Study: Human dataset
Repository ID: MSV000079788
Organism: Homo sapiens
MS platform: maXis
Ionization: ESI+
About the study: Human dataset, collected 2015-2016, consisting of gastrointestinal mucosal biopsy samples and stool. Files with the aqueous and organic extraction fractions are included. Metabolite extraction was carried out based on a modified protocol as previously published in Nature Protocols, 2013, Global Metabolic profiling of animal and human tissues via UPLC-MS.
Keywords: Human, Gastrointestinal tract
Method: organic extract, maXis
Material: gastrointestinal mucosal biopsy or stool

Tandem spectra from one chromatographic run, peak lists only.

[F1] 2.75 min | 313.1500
peaks = [(105.0329, 17.09), (114.0873, 20.03), (123.0356, 10.90), (123.0773, 14.14), (129.0619, 18.70), (130.1005, 12.23), (138.0598, 17.38), (148.0833, 10.75), (156.0049, 11.93), (157.0114, 15.76), (168.0612, 11.05), (181.0760, 100.00), (183.0550, 53.32), (188.0768, 12.82), (195.0884, 11.93), (204.0664, 10.75), (228.0205, 10.90), (313.1525, 25.49)]

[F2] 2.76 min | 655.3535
peaks = [(120.0760, 37.43), (129.0968, 56.30), (130.0455, 66.31), (147.0700, 88.48), (167.0739, 33.23), (173.1210, 40.11), (183.1065, 31.88), (187.1384, 31.74), (201.1145, 45.65), (212.0958, 100.00), (215.1296, 36.99), (223.0955, 33.98), (243.1243, 34.28), (260.1509, 38.77), (280.1530, 31.74), (325.1726, 64.36), (454.2090, 30.54), (471.2388, 62.60)]

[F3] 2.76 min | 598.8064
peaks = [(120.0754, 46.97), (129.0983, 58.30), (132.0957, 38.45), (185.1568, 100.00), (187.0997, 37.45), (201.1165, 64.55), (213.0786, 38.67), (213.1498, 69.43), (215.1330, 39.48), (229.1070, 44.73), (244.1570, 40.48), (280.1564, 41.28), (299.1360, 44.73), (313.1505, 52.44), (339.1508, 42.92), (342.1934, 60.94), (357.1676, 37.87), (551.2296, 37.65)]

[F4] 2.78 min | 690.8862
peaks = [(155.0783, 36.11), (183.1472, 30.49), (187.1053, 39.70), (200.1005, 83.98), (200.1397, 31.81), (201.0846, 56.49), (201.1185, 39.40), (212.0997, 100.00), (215.1355, 25.29), (218.1118, 55.08), (229.1507, 34.20), (280.1611, 35.79), (282.1803, 21.70), (296.1936, 27.20), (325.1824, 43.70), (453.2398, 27.91), (542.2836, 39.89), (609.3348, 29.81)]

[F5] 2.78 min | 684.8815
peaks = [(127.0841, 49.63), (129.1005, 100.00), (141.0639, 36.06), (155.0799, 48.00), (169.1311, 28.81), (195.1099, 30.08), (197.1271, 28.44), (215.1346, 33.52), (217.0817, 27.71), (229.1511, 84.77), (230.1468, 55.08), (240.0949, 32.62), (240.1323, 35.86), (243.1261, 28.98), (252.1327, 32.62), (263.0937, 28.81), (317.2190, 30.62), (413.1938, 29.17)]

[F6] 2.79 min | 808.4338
peaks = [(136.0739, 34.03), (171.1109, 51.95), (203.0993, 27.76), (215.1362, 31.74), (243.1301, 100.00), (265.1157, 26.81), (277.1501, 39.79), (284.1934, 87.11), (342.2002, 22.51), (385.2345, 22.09), (406.1900, 75.39), (413.2332, 89.40), (414.2337, 27.54), (477.2230, 23.03), (576.2943, 38.65), (577.2935, 29.10), (689.3797, 25.76), (690.3801, 25.34)]

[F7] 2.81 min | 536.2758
peaks = [(104.0517, 23.28), (120.0796, 40.06), (129.1017, 22.45), (158.0933, 14.86), (199.1044, 14.09), (206.0973, 35.77), (207.1081, 15.88), (233.1614, 16.27), (245.1230, 18.71), (248.1571, 27.86), (251.1181, 100.00), (252.1211, 19.36), (261.1549, 13.50), (279.1168, 34.08), (280.1199, 14.72), (349.2013, 18.32), (446.2545, 35.62), (447.2569, 13.38)]

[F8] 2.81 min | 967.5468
peaks = [(129.1003, 15.65), (136.0723, 16.65), (212.1002, 58.30), (214.1173, 20.04), (242.1493, 18.35), (325.1851, 34.69), (328.2086, 13.95), (342.2073, 22.03), (453.2404, 19.64), (524.2774, 27.61), (538.2902, 17.54), (641.3551, 100.00), (642.3556, 24.23), (651.3802, 29.71), (754.4370, 18.14), (780.4302, 22.63), (965.5394, 15.26), (967.5389, 63.53)]

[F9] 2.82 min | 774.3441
peaks = [(129.1021, 22.45), (158.0428, 26.32), (187.0690, 26.46), (201.1217, 26.46), (203.0658, 38.84), (215.1355, 23.68), (230.1101, 39.62), (231.0585, 50.15), (232.0886, 39.16), (255.1151, 33.13), (327.1656, 22.91), (388.0954, 100.00), (389.1003, 25.07), (473.1786, 67.19), (501.1776, 45.04), (502.1787, 37.77), (572.2118, 52.00), (573.2208, 21.36)]

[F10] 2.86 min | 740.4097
peaks = [(118.0834, 24.93), (183.1077, 22.71), (184.1026, 22.60), (200.0986, 25.83), (201.1164, 40.23), (212.0965, 100.00), (215.1327, 25.20), (296.1873, 59.18), (297.1844, 28.52), (299.1623, 48.19), (317.1730, 25.24), (325.1791, 55.66), (342.1715, 23.28), (342.2040, 25.66), (385.2317, 26.71), (453.2305, 47.78), (641.3425, 42.09), (726.3964, 25.66)]

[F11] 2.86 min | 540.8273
peaks = [(102.0533, 20.13), (133.0827, 13.64), (155.0764, 39.62), (197.1224, 21.19), (226.1078, 14.06), (229.1482, 21.62), (231.1096, 13.73), (239.1432, 100.00), (244.1317, 12.78), (249.0895, 15.98), (284.1155, 38.01), (352.2238, 17.47), (369.2435, 23.11), (397.1955, 26.29), (417.1960, 14.27), (454.3359, 18.74), (482.3335, 37.16), (486.2371, 19.17)]

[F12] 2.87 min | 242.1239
peaks = [(115.0509, 29.59), (116.0585, 39.92), (117.0549, 7.35), (125.0120, 3.18), (132.0762, 12.26), (133.0835, 8.29), (134.0890, 2.32), (143.0542, 5.02), (151.0268, 21.20), (153.0253, 11.11), (154.0292, 2.07), (155.0260, 2.65), (168.0527, 100.00), (169.0553, 19.06), (169.0792, 2.06), (170.0495, 37.62), (171.0538, 3.93)]

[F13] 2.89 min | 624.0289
peaks = [(393.9680, 3.43), (415.9684, 2.17), (455.9842, 2.24), (475.9899, 3.10), (477.9857, 4.55), (540.0019, 11.58), (558.0120, 3.95), (622.0262, 100.00), (624.0295, 2.24)]

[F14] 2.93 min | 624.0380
peaks = [(393.9730, 3.00), (413.9794, 2.19), (455.9902, 2.58), (475.9956, 3.07), (477.9931, 4.77), (540.0104, 11.84), (541.0126, 2.06), (558.0198, 4.10), (622.0349, 100.00), (624.0376, 2.50)]

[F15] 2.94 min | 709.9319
peaks = [(133.0834, 17.19), (166.0864, 10.66), (177.1092, 19.30), (186.1211, 28.15), (212.1008, 32.62), (214.1158, 100.00), (244.1625, 62.45), (299.1731, 9.14), (299.2037, 23.49), (325.1829, 22.22), (327.1988, 17.02), (328.1957, 9.61), (453.2374, 12.44), (524.2751, 22.68), (546.8398, 17.86), (547.3368, 11.38), (603.3818, 14.22), (623.3477, 14.17)]

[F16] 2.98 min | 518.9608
peaks = [(102.0650, 40.48), (110.0708, 33.59), (120.0771, 28.91), (124.0764, 34.69), (129.0984, 31.71), (130.0815, 18.85), (133.0827, 100.00), (135.1146, 23.51), (136.0741, 17.54), (144.0621, 20.34), (146.0880, 25.56), (175.0921, 21.64), (177.1083, 51.32), (238.9886, 20.70), (245.1198, 18.85), (255.1224, 18.65), (263.1338, 19.59), (279.1410, 23.88)]

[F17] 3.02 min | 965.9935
peaks = [(200.0834, 39.14), (201.1032, 31.47), (215.1182, 28.93), (244.1428, 100.00), (296.1666, 79.54), (297.1259, 35.42), (297.1730, 39.48), (313.1584, 39.48), (314.1744, 48.19), (357.2124, 43.43), (385.2080, 32.76), (386.2104, 30.88), (414.1928, 28.56), (453.1980, 34.16), (526.2446, 30.54), (623.2832, 32.52), (726.3464, 49.12), (839.4079, 32.52)]

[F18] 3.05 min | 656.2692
peaks = [(120.0728, 52.34), (127.0786, 50.63), (133.0777, 63.96), (143.1089, 26.37), (144.0680, 30.93), (166.0797, 34.16), (175.0809, 43.31), (177.1026, 39.23), (184.0583, 38.35), (201.1111, 80.08), (202.0698, 58.30), (203.0722, 100.00), (230.0649, 48.88), (247.1152, 40.48), (260.0901, 55.08), (302.1370, 35.16), (345.1716, 41.09), (373.1636, 44.68)]

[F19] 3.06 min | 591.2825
peaks = [(119.0716, 6.23), (120.0744, 10.22), (130.0773, 6.23), (156.9857, 6.31), (171.1030, 8.39), (201.1151, 9.14), (202.0342, 6.31), (229.1667, 6.56), (266.1426, 5.98), (325.1460, 6.48), (343.1455, 100.00), (344.1490, 24.08), (359.0709, 6.06), (361.6518, 6.15), (409.0493, 6.15), (466.2054, 6.23), (520.2720, 6.65), (591.2806, 8.39)]

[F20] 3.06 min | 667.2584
peaks = [(102.0639, 30.05), (120.0730, 41.92), (127.0791, 24.66), (133.0772, 61.87), (144.0696, 28.47), (155.0913, 27.81), (166.0783, 28.71), (175.0853, 33.86), (177.1016, 53.37), (189.0855, 25.56), (201.1127, 24.66), (215.1265, 23.55), (226.1088, 28.03), (230.0560, 21.75), (282.1267, 22.64), (285.1706, 22.19), (411.1747, 26.90), (621.9930, 100.00)]

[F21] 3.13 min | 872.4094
peaks = [(127.0864, 16.13), (143.1165, 36.30), (175.0889, 57.52), (175.1172, 28.03), (203.0840, 60.55), (204.0860, 13.78), (246.0891, 12.17), (260.1053, 100.00), (261.1071, 16.82), (302.1533, 13.42), (304.1603, 19.79), (345.1933, 53.52), (373.1880, 50.73), (451.2279, 25.54), (564.3110, 25.39), (565.3103, 11.64), (793.3812, 27.42), (872.4050, 19.42)]

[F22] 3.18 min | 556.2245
peaks = [(102.0660, 35.74), (110.0700, 33.67), (129.1010, 26.66), (133.0822, 48.34), (139.0065, 26.25), (144.0740, 34.08), (145.0580, 100.00), (166.0872, 28.93), (168.1063, 25.83), (173.0885, 33.47), (177.0313, 25.42), (177.1106, 48.14), (217.1196, 30.98), (233.0662, 27.27), (249.0910, 85.94), (251.0991, 33.06), (277.0880, 28.93), (378.1423, 28.71)]

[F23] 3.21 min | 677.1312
peaks = [(102.0628, 27.93), (117.0850, 27.73), (120.0760, 11.41), (124.0761, 47.14), (133.0813, 100.00), (134.0842, 16.71), (144.0699, 19.92), (146.0907, 13.32), (155.0928, 31.84), (166.0824, 13.51), (168.1009, 13.01), (175.0893, 13.82), (177.1052, 50.83), (183.1077, 14.01), (221.1288, 17.21), (232.1161, 13.21), (287.1287, 10.61), (312.1362, 11.11)]

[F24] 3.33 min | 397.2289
peaks = [(115.9533, 27.78), (127.9898, 16.86), (169.0558, 28.34), (181.0595, 15.55), (191.0333, 19.08), (204.0259, 100.00), (205.0302, 20.74), (206.0246, 16.48), (220.0203, 80.91), (221.0234, 18.70), (222.0164, 31.47), (241.0707, 18.88), (247.9236, 18.70), (267.9862, 16.66), (295.9670, 15.37), (331.1980, 17.97), (333.9311, 19.63), (356.1707, 17.77)]

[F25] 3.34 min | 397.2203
peaks = [(102.0265, 9.89), (115.9535, 31.49), (133.9619, 11.28), (151.0096, 10.00), (168.0555, 8.83), (169.0540, 29.57), (181.0750, 11.70), (185.0481, 10.11), (204.0217, 100.00), (205.0243, 16.60), (206.0178, 41.60), (220.0151, 98.39), (221.1119, 8.83), (222.0125, 25.00), (259.0691, 10.21), (259.1091, 11.81), (267.9773, 16.81), (269.9711, 10.00)]

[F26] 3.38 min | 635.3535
peaks = [(102.0621, 37.45), (124.0749, 47.19), (133.0794, 100.00), (144.0695, 60.35), (146.0868, 25.24), (155.0911, 14.71), (166.0816, 47.63), (168.0980, 13.93), (177.1031, 91.06), (188.0938, 46.70), (190.1093, 12.99), (196.0763, 11.13), (210.1049, 25.44), (221.1279, 29.30), (232.1183, 17.59), (235.7801, 15.86), (254.1293, 12.94), (375.1795, 11.52)]

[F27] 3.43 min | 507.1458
peaks = [(133.0588, 100.00), (134.0624, 19.85), (189.0130, 49.39), (207.0238, 50.10), (208.0258, 17.31), (225.0321, 77.44), (226.0361, 10.04), (243.0431, 55.32), (282.0575, 29.44), (283.0598, 14.99), (284.0705, 8.77), (298.0466, 8.59), (300.0665, 14.77), (314.0482, 11.99), (328.0594, 20.90), (357.0849, 14.40), (372.0525, 9.00), (375.0912, 20.18)]

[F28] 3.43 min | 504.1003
peaks = [(133.0590, 100.00), (134.0594, 10.38), (189.0127, 14.07), (207.0223, 36.60), (210.1308, 9.24), (225.0331, 28.69), (243.0422, 19.41), (282.0578, 40.23), (283.0598, 15.37), (296.0386, 13.73), (300.0667, 22.73), (310.0508, 8.70), (314.0449, 9.28), (328.0600, 17.22), (357.0818, 8.87), (372.0467, 15.27), (375.0923, 13.11), (390.0557, 9.83)]

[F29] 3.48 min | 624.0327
peaks = [(393.9695, 2.41), (455.9846, 2.26), (475.9920, 2.42), (477.9873, 4.93), (540.0043, 11.71), (558.0148, 3.50), (622.0287, 100.00), (624.0326, 2.64)]

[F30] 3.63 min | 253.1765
peaks = [(99.0462, 7.21), (102.0578, 8.31), (107.0474, 7.10), (108.0927, 6.65), (115.9615, 12.87), (116.0564, 7.10), (123.0816, 6.76), (137.8929, 6.98), (149.0587, 6.65), (150.1370, 6.54), (167.0852, 6.76), (172.9961, 7.32), (180.0871, 7.65), (186.0224, 7.54), (193.1187, 6.76), (195.9076, 6.65), (209.8726, 6.76), (253.1773, 100.00)]

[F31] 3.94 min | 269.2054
peaks = [(95.0835, 6.03), (109.0998, 24.18), (111.0788, 7.90), (119.0826, 6.93), (125.0924, 11.88), (135.0790, 16.41), (135.1123, 5.79), (137.0943, 7.48), (139.0736, 12.96), (149.1298, 29.13), (151.1109, 9.29), (151.1457, 36.13), (167.1404, 20.81), (175.1465, 8.02), (177.1262, 9.59), (191.1431, 8.33), (195.1350, 100.00), (255.1567, 6.88)]

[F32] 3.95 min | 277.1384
peaks = [(97.9918, 6.06), (107.0835, 6.49), (133.9107, 7.46), (138.0971, 6.60), (149.0244, 6.60), (150.1331, 6.38), (152.9451, 12.88), (159.0743, 6.71), (174.1337, 6.06), (192.9138, 7.14), (215.0481, 6.38), (218.1226, 6.17), (221.1155, 8.33), (223.9145, 7.57), (229.0206, 6.49), (253.1009, 6.27), (270.9496, 6.71), (277.1375, 100.00)]

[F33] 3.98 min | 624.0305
peaks = [(393.9693, 2.23), (455.9856, 2.17), (475.9911, 2.27), (477.9880, 4.72), (540.0041, 11.34), (558.0145, 3.85), (622.0286, 100.00), (624.0305, 2.34)]

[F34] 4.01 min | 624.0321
peaks = [(393.9699, 3.20), (413.9738, 2.26), (455.9851, 2.84), (475.9915, 3.46), (477.9867, 4.57), (540.0046, 13.26), (558.0143, 4.61), (622.0288, 100.00), (624.0303, 2.67)]

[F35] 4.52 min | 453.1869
peaks = [(129.1024, 5.08), (133.0641, 9.69), (188.0313, 5.16), (208.0193, 4.93), (219.0945, 5.87), (219.1705, 11.10), (220.9107, 5.32), (265.0104, 5.16), (267.2641, 5.24), (303.1281, 5.00), (320.1092, 5.08), (321.1773, 4.93), (323.2289, 5.24), (335.0969, 5.24), (356.7740, 5.32), (357.9125, 5.00), (370.2578, 5.63), (453.1859, 100.00)]

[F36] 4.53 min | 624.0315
peaks = [(393.9695, 3.38), (455.9859, 3.00), (475.9916, 2.60), (477.9877, 4.95), (540.0045, 12.25), (558.0140, 4.06), (622.0286, 100.00), (624.0308, 2.21)]

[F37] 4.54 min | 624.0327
peaks = [(331.9531, 2.27), (393.9700, 3.85), (413.9753, 2.36), (455.9856, 2.69), (475.9918, 3.56), (477.9879, 5.08), (540.0048, 12.77), (541.0068, 2.12), (558.0153, 4.97), (622.0289, 100.00), (624.0317, 2.39)]

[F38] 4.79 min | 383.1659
peaks = [(121.0627, 11.62), (127.9913, 9.14), (137.0567, 21.55), (146.0153, 9.27), (175.0151, 100.00), (181.0202, 8.87), (193.0193, 14.75), (201.1279, 9.01), (231.0790, 34.99), (274.9519, 9.01), (275.0675, 20.36), (293.1372, 13.05), (307.8109, 9.40), (311.9398, 12.14), (326.0833, 8.75), (331.1307, 31.32), (331.2110, 11.22), (332.2321, 8.75)]

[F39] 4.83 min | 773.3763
peaks = [(175.0154, 8.37), (231.0778, 4.71), (275.0670, 6.17), (331.1296, 100.00), (332.1326, 15.17), (333.1360, 2.02), (387.1917, 64.16), (388.1956, 13.50), (389.1965, 3.09)]

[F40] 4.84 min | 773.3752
peaks = [(136.0888, 4.86), (231.0824, 9.41), (275.0677, 6.41), (276.0671, 5.05), (294.6843, 4.36), (318.2451, 5.11), (331.1293, 100.00), (332.1333, 18.51), (384.2175, 5.92), (387.1906, 80.52), (388.1989, 26.22), (389.2327, 6.23), (421.1767, 4.92), (437.1918, 12.08), (477.9964, 5.48), (566.9839, 4.67), (622.3193, 4.86), (702.0317, 4.43)]

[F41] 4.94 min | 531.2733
peaks = [(107.0847, 3.49), (117.0693, 2.30), (118.0853, 4.25), (119.0853, 100.00), (120.0883, 8.33), (129.0537, 2.10), (133.0644, 13.55), (135.0795, 10.38), (136.0827, 2.70), (263.1279, 7.64)]

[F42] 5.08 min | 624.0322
peaks = [(393.9691, 3.04), (413.9762, 2.10), (415.9713, 2.02), (455.9859, 2.34), (475.9907, 3.37), (477.9885, 4.54), (540.0046, 12.48), (541.0057, 2.06), (558.0143, 3.73), (622.0286, 100.00), (624.0309, 2.64)]

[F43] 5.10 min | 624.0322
peaks = [(393.9689, 3.55), (413.9744, 2.17), (415.9709, 2.30), (455.9852, 2.71), (475.9919, 2.59), (477.9868, 5.47), (540.0049, 12.96), (558.0148, 4.28), (622.0284, 100.00), (624.0314, 2.46)]

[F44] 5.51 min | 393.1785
peaks = [(104.1084, 21.73), (109.1036, 11.55), (129.0934, 12.41), (144.9796, 11.72), (150.9394, 14.66), (183.9785, 11.72), (189.0412, 14.31), (192.0540, 13.10), (193.0083, 12.59), (193.0442, 12.59), (197.1589, 13.10), (253.9805, 11.90), (255.1027, 12.41), (276.9762, 14.83), (335.1527, 30.86), (351.1740, 12.93), (353.1669, 14.83), (393.1784, 100.00)]

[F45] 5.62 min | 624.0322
peaks = [(331.9528, 2.34), (393.9700, 2.87), (415.9728, 2.24), (455.9866, 3.31), (475.9919, 3.97), (477.9888, 4.86), (540.0049, 12.03), (558.0151, 5.14), (622.0289, 100.00), (624.0319, 2.04)]

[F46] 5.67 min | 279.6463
peaks = [(104.1055, 71.88), (110.9761, 17.68), (112.9913, 50.88), (118.9206, 34.20), (125.0002, 39.14), (131.0018, 18.26), (136.9310, 43.48), (156.8877, 23.62), (162.9474, 28.54), (163.0122, 16.09), (166.0648, 18.12), (172.9501, 16.09), (179.1060, 15.22), (180.9097, 14.93), (180.9563, 19.86), (184.0716, 100.00), (192.9596, 24.35), (210.9667, 15.36)]

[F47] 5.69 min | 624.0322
peaks = [(331.9532, 2.18), (393.9699, 3.08), (413.9747, 2.69), (415.9710, 2.12), (455.9863, 2.97), (475.9914, 3.91), (477.9872, 5.84), (540.0047, 13.37), (558.0145, 4.82), (622.0287, 100.00), (624.0311, 2.88)]

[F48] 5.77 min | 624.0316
peaks = [(393.9693, 3.11), (415.9699, 2.07), (455.9856, 2.70), (475.9911, 3.29), (477.9873, 4.79), (540.0038, 11.21), (558.0156, 3.39), (622.0281, 100.00), (624.0320, 2.37)]

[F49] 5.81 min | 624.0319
peaks = [(393.9698, 2.99), (413.9732, 2.57), (455.9853, 2.23), (475.9926, 2.88), (477.9881, 5.10), (540.0045, 13.62), (558.0134, 4.38), (622.0284, 100.00), (624.0306, 2.86)]

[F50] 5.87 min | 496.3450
peaks = [(104.1079, 48.00), (105.1100, 3.64), (125.0003, 26.17), (166.0628, 7.40), (184.0766, 100.00), (185.0768, 21.75), (186.0776, 2.94), (258.1103, 8.97), (313.2740, 20.87), (314.2765, 3.53), (419.2552, 2.20), (478.3298, 18.77), (479.3324, 3.59), (496.3421, 31.35)]

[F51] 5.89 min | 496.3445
peaks = [(98.9842, 2.64), (104.1085, 49.98), (105.1101, 6.42), (125.0005, 38.09), (163.0155, 2.78), (166.0630, 13.05), (181.0259, 2.17), (184.0775, 100.00), (185.0770, 34.86), (186.0781, 5.22), (258.1106, 14.73), (313.2743, 32.50), (314.2772, 5.57), (419.2550, 3.81), (478.3302, 29.35), (479.3324, 6.66), (496.3422, 36.72)]

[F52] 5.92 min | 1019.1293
peaks = [(104.1064, 36.04), (184.0726, 34.74), (378.9868, 5.83), (459.2449, 3.84), (460.2496, 4.08), (478.3277, 9.28), (479.3276, 3.15), (496.3386, 100.00), (497.3429, 25.42), (498.3475, 5.21), (510.3556, 3.34), (518.3208, 7.64), (519.3235, 9.43), (520.3281, 3.12), (673.2393, 8.83), (674.2468, 2.91), (991.6703, 8.43), (992.6696, 4.90)]

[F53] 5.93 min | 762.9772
peaks = [(104.1068, 56.01), (105.1078, 5.97), (184.0724, 100.00), (185.0765, 6.38), (239.7281, 5.26), (240.0975, 8.99), (313.2793, 7.45), (459.2471, 35.84), (460.2488, 8.28), (478.3253, 13.24), (478.3928, 5.26), (485.7745, 7.75), (496.3376, 15.38), (515.3160, 22.60), (515.8124, 14.61), (516.3034, 4.97), (518.3220, 25.78), (519.3200, 6.68)]

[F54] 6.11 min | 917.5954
peaks = [(155.0102, 6.27), (198.0522, 4.67), (216.0628, 4.34), (266.2834, 18.75), (284.2939, 10.74), (308.2932, 6.26), (339.2888, 100.00), (340.2922, 14.60), (419.2541, 5.60), (420.2844, 8.86), (438.2968, 55.37), (439.2992, 14.83), (462.2956, 19.38), (463.2969, 8.07), (480.3068, 70.70), (481.3093, 19.48), (482.3107, 3.99), (482.3585, 11.05)]

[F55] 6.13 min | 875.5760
peaks = [(104.1043, 9.04), (142.0243, 7.70), (155.0082, 5.61), (198.0512, 5.78), (266.2805, 50.88), (267.2823, 9.33), (284.2912, 21.52), (285.2964, 4.41), (364.2549, 5.98), (365.2603, 4.15), (395.2510, 4.52), (420.2834, 15.25), (421.2819, 9.44), (438.2915, 100.00), (439.2947, 44.56), (440.2950, 5.84), (522.3461, 7.61), (544.3285, 7.87)]

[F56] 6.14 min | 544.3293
peaks = [(104.1054, 20.14), (105.1085, 3.33), (146.9799, 18.20), (176.9885, 2.76), (184.0705, 17.94), (240.0974, 2.31), (339.2852, 20.59), (340.2879, 4.50), (441.2348, 2.44), (457.1955, 2.27), (485.2576, 100.00), (486.2593, 25.90), (487.2654, 4.50), (504.3341, 2.54), (544.3282, 20.37)]

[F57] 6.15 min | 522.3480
peaks = [(104.1052, 38.72), (124.9971, 14.75), (166.0589, 3.73), (184.0715, 100.00), (185.0724, 11.79), (258.1046, 5.77), (339.2820, 8.74), (504.3338, 9.61), (505.3371, 2.50), (522.3458, 28.71)]

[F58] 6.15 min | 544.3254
peaks = [(104.1046, 27.83), (146.9778, 22.61), (184.0695, 4.97), (339.2812, 15.06), (340.2850, 3.21), (485.2527, 100.00), (486.2557, 25.66), (487.2589, 5.14), (504.3319, 3.22), (544.3250, 16.81)]

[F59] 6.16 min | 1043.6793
peaks = [(104.1048, 13.45), (184.0697, 21.67), (504.3324, 5.05), (522.3453, 100.00), (523.3474, 29.35), (524.3494, 4.32), (1043.6803, 15.61)]

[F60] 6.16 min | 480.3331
peaks = [(98.9819, 2.78), (104.1046, 56.93), (105.1083, 2.65), (124.9968, 48.12), (126.0006, 2.51), (166.0590, 17.66), (181.0216, 42.92), (182.0258, 2.08), (184.0692, 97.85), (185.0731, 5.36), (240.0946, 34.74), (241.0979, 3.52), (339.2816, 5.26), (480.3344, 100.00)]

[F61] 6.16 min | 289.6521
peaks = [(102.0883, 17.25), (104.1047, 22.85), (124.9975, 41.14), (166.0591, 12.74), (170.9108, 19.37), (184.0694, 100.00), (188.9215, 15.09), (196.9245, 43.36), (199.9321, 18.90), (206.9203, 17.21), (214.9344, 36.96), (237.9870, 61.47), (240.0936, 42.82), (252.9511, 22.57), (255.9975, 73.44), (258.0021, 21.44), (259.0042, 16.31), (268.9995, 18.95)]

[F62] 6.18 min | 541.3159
peaks = [(104.1045, 35.45), (146.9781, 18.35), (162.9412, 2.26), (184.0692, 4.78), (240.0941, 2.56), (339.2121, 2.54), (339.2816, 18.47), (441.2268, 2.66), (475.2012, 4.96), (485.2529, 100.00), (486.2540, 9.25), (504.3319, 8.17), (505.3365, 2.76), (511.7810, 2.10), (541.3149, 2.33)]

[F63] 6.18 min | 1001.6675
peaks = [(104.1044, 19.51), (184.0694, 23.43), (185.0709, 2.27), (240.0939, 3.20), (480.3334, 87.55), (481.3360, 22.80), (482.3451, 5.27), (504.3337, 6.99), (522.3428, 100.00), (523.3460, 23.40), (524.3483, 5.58), (1001.6698, 14.40)]

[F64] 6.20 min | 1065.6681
peaks = [(104.1056, 36.13), (105.1074, 2.28), (184.0698, 8.76), (485.2557, 36.52), (486.2597, 7.87), (487.2584, 2.58), (504.3387, 2.58), (522.3470, 16.54), (523.3477, 3.91), (536.3608, 2.35), (544.3286, 100.00), (545.3320, 27.39), (546.3340, 6.38), (699.2448, 2.67), (1065.6646, 11.10)]

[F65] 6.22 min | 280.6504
peaks = [(104.1041, 84.08), (112.9903, 23.40), (118.9188, 54.64), (124.9978, 39.55), (131.0000, 40.38), (136.9288, 43.26), (149.0221, 28.15), (154.9383, 50.54), (162.9463, 45.56), (163.0177, 19.87), (172.9484, 22.57), (174.8974, 22.99), (180.9555, 25.46), (184.0698, 100.00), (192.9534, 32.91), (198.9662, 32.08), (210.9654, 22.36), (228.9745, 20.70)]

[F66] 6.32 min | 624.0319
peaks = [(331.9535, 2.33), (393.9690, 4.46), (413.9765, 2.21), (415.9706, 2.23), (455.9858, 3.23), (475.9928, 3.49), (477.9884, 5.29), (540.0053, 15.22), (541.0064, 2.29), (558.0146, 4.28), (622.0286, 100.00), (624.0304, 2.73)]

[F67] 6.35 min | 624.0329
peaks = [(393.9698, 3.53), (413.9740, 2.27), (415.9726, 2.07), (455.9861, 3.04), (475.9919, 3.48), (477.9888, 5.74), (540.0048, 13.13), (558.0135, 3.96), (622.0286, 100.00), (624.0312, 2.78)]

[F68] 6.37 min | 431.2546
peaks = [(96.9644, 11.25), (111.0452, 10.77), (112.9992, 61.67), (119.0881, 10.28), (123.0807, 10.77), (133.0990, 16.97), (139.0977, 10.60), (154.9364, 10.28), (165.0629, 11.58), (169.0261, 100.00), (176.0001, 10.11), (207.0430, 11.25), (245.2250, 13.21), (255.2108, 15.99), (263.2274, 11.74), (273.1850, 12.56), (315.1219, 10.77), (375.2470, 10.11)]

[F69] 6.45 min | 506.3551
peaks = [(104.1054, 54.44), (105.1080, 2.10), (123.1153, 2.23), (124.9977, 37.92), (166.0613, 12.76), (181.0235, 24.76), (182.0335, 3.37), (184.0711, 100.00), (185.0763, 8.32), (224.1015, 2.21), (240.0965, 29.15), (241.1101, 2.42), (365.2965, 2.10), (506.3536, 73.97)]

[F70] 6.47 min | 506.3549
peaks = [(98.9833, 2.82), (99.9357, 2.75), (104.1058, 97.12), (105.1088, 7.20), (112.9988, 2.94), (124.9986, 38.92), (166.0620, 14.32), (181.0235, 21.01), (184.0716, 100.00), (185.0750, 7.04), (186.0724, 3.64), (240.0976, 26.39), (334.3095, 2.75), (356.2609, 2.90), (365.2986, 5.26), (442.1516, 4.25), (488.3435, 3.13), (506.3538, 57.62)]

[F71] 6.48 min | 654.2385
peaks = [(195.9214, 36.79), (225.9306, 47.14), (226.9339, 41.19), (243.9386, 37.01), (267.9399, 71.58), (268.9411, 28.64), (279.9402, 25.78), (285.9503, 67.63), (293.9552, 38.11), (338.1915, 32.59), (341.2993, 100.00), (388.9907, 26.44), (390.9865, 47.14), (492.1897, 27.54), (493.1983, 51.76), (510.1964, 29.08), (534.1954, 34.13), (552.2090, 35.69)]

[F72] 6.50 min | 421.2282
peaks = [(117.9586, 15.58), (129.0835, 15.19), (146.9803, 89.36), (153.9941, 13.81), (168.9919, 14.79), (198.0251, 14.00), (203.0424, 18.54), (210.9670, 16.37), (219.1344, 14.00), (221.0527, 53.08), (233.1142, 14.60), (233.1853, 15.78), (247.1258, 14.60), (266.0323, 13.81), (306.0470, 21.11), (321.1403, 59.38), (322.1420, 25.63), (421.2263, 100.00)]

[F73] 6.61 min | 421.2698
peaks = [(91.0520, 9.64), (95.0837, 9.64), (107.0886, 9.64), (112.9987, 68.07), (169.0260, 47.19), (171.1240, 9.21), (184.0706, 9.78), (188.1731, 8.92), (195.9494, 8.78), (201.9209, 9.21), (226.9399, 9.78), (245.2280, 8.92), (277.1879, 10.50), (288.9594, 9.06), (303.2421, 9.50), (313.2709, 100.00), (384.9036, 10.36), (419.1791, 34.96)]

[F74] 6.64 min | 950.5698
peaks = [(106.0496, 5.81), (155.0092, 12.16), (173.0194, 4.50), (184.0720, 14.34), (242.0417, 2.89), (260.0516, 9.86), (267.2674, 4.64), (341.3041, 100.00), (342.3073, 20.28), (354.2986, 10.46), (355.3024, 2.85), (421.2693, 29.00), (422.2730, 7.79), (508.3007, 15.76), (509.3061, 6.45), (524.3686, 5.80), (526.3115, 27.00), (527.3146, 7.23)]
